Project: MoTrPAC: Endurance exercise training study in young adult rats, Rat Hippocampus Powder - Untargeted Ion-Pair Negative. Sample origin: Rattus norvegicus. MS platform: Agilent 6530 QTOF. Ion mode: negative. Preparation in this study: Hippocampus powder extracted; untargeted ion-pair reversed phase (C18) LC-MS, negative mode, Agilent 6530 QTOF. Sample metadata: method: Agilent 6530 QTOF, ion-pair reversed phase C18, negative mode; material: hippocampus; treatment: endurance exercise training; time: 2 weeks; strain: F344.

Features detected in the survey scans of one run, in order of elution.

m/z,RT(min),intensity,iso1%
792.947,10.64,1.7e3,-
685.986,10.64,1.4e3,-
877.923,10.64,1.3e3,-
962.902,10.64,9.8e2,-
984.996,10.64,9.4e2,-
793.100,10.66,1.8e3,43
847.139,10.66,1.5e3,28
790.125,10.66,1.2e3,-
521.984,10.67,3.7e3,24
708.124,10.67,3.5e3,52
665.156,10.67,2.5e3,41
645.009,10.67,1.6e3,-
771.118,10.67,1.4e3,35
533.173,10.69,1.3e3,-
543.964,10.69,1.0e3,-
463.115,10.71,1.1e3,-
910.115,10.71,1.1e3,-
1013.190,10.72,3.8e3,43
828.115,10.72,2.9e3,-
891.110,10.72,2.8e3,39
869.127,10.72,2.3e3,35
1035.172,10.72,1.4e3,41
1057.155,10.72,1.3e3,53
976.087,10.72,1.0e3,55
482.961,10.76,1.6e3,-
621.037,10.79,2.4e3,43
847.996,10.79,1.2e3,-
110.026,10.79,1.0e3,-
1127.201,10.79,9.9e2,-
751.044,10.79,9.4e2,-
302.052,10.81,4.4e3,-
707.079,10.81,4.3e3,26
638.031,10.81,3.9e3,-
1028.147,10.81,3.4e3,36
729.061,10.81,1.8e3,-
826.012,10.81,1.4e3,-
1072.112,10.81,1.4e3,-
887.011,10.81,9.7e2,-
679.081,10.81,9.6e2,-
1006.164,10.82,3.7e3,39
432.128,10.82,1.9e3,-
1050.128,10.82,1.8e3,67
419.989,10.82,1.7e3,39
1170.109,10.82,1.5e3,-
893.004,10.84,3.8e3,30
342.045,10.84,1.7e3,21
827.057,10.84,1.5e3,-
775.178,10.84,9.9e2,-
755.074,10.86,3.1e3,-
1087.134,10.86,1.9e3,-
914.986,10.86,1.7e3,23
882.978,10.86,9.8e2,-
776.111,10.89,2.3e3,-
728.153,10.89,2.2e3,-
603.957,10.89,1.7e3,-
561.909,10.89,1.5e3,-
612.948,10.91,3.9e3,23
1050.944,10.91,2.5e3,31
1065.895,10.91,2.2e3,39
1100.911,10.91,2.2e3,21
587.979,10.91,1.5e3,-
1072.925,10.91,1.4e3,-
1068.906,10.91,1.3e3,48
625.940,10.91,1.1e3,-
697.155,10.91,9.5e2,-
549.953,10.92,2.9e3,19
739.203,10.92,1.8e3,-
1122.892,10.92,1.5e3,31
558.900,10.92,1.4e3,-
713.958,10.92,9.6e2,-
1090.884,10.92,9.5e2,-
771.950,10.94,1.3e3,-
793.931,10.94,1.2e3,-
621.927,10.94,1.0e3,-
824.180,10.94,9.7e2,-
631.955,10.94,9.4e2,-
652.047,10.96,3.8e3,15
634.930,10.96,2.3e3,19
815.910,10.96,1.8e3,-
719.908,10.96,1.7e3,-
674.029,10.97,1.4e3,-
768.184,10.97,1.2e3,-
663.049,11.06,1.3e3,-
889.860,11.07,9.6e2,-
462.191,11.09,9.4e2,-
194.989,11.19,1.7e3,-
178.978,11.21,3.0e3,-
132.924,11.21,2.6e3,-
84.991,11.21,2.5e3,-
115.921,11.21,2.0e3,-
131.946,11.21,1.6e3,-
100.934,11.21,1.5e3,-
459.193,11.21,9.3e2,-
443.182,11.22,1.9e3,-
130.993,11.22,1.1e3,-
241.012,11.24,1.6e3,-
395.150,11.24,1.0e3,-
1146.069,11.26,3.3e3,37
1093.661,11.26,1.1e3,-
116.928,11.26,9.7e2,-
